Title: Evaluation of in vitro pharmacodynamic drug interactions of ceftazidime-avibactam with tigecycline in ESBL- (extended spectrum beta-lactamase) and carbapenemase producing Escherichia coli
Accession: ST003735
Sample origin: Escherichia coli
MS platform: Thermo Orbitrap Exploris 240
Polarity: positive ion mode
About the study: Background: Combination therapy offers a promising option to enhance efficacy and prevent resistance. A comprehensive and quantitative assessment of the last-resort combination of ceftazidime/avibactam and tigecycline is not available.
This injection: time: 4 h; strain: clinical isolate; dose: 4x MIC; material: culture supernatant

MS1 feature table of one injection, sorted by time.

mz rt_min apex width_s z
72.081 13.70 3.4e6 8 -
766.869 13.71 7.1e5 13 2
115.086 13.73 8.3e6 6 1
490.250 13.73 2.5e6 7 1
117.074 13.73 2.4e6 67 -
301.223 13.74 2.3e6 16 1
240.171 13.74 7.7e5 7 1
258.194 13.74 6.7e5 7 -
283.069 13.74 6.3e5 7 -
86.096 13.76 5.3e6 6 -
129.102 13.76 4.0e6 11 -
90.055 13.76 3.6e6 7 -
262.139 13.76 3.3e6 6 1
84.081 13.76 1.9e6 32 -
118.086 13.78 4.9e6 13 -
588.407 13.78 3.0e6 8 1
72.081 13.79 3.6e6 7 -
294.707 13.79 2.9e6 8 2
132.065 13.79 1.4e6 16 -
577.775 13.81 7.3e5 17 2
275.171 13.82 6.9e6 7 1
266.166 13.82 6.9e5 7 2
526.298 13.82 6.6e5 9 1
243.109 13.84 2.3e6 6 1
425.262 13.85 4.2e6 10 1
213.134 13.85 1.4e6 9 2
374.214 13.85 7.0e5 7 -
90.055 13.87 3.9e6 16 -
74.060 13.87 1.2e6 9 -
425.214 13.88 6.8e5 6 1
118.086 13.90 4.8e6 9 -
277.163 13.90 1.0e6 11 1
467.706 13.90 7.7e5 8 2
240.132 13.90 6.5e5 11 -
200.139 13.91 2.1e6 8 1
219.147 13.93 1.0e6 14 -
360.199 13.94 1.1e6 6 1
690.312 13.96 2.9e6 14 2
479.222 13.96 6.8e5 7 2
218.154 13.97 2.0e6 6 -
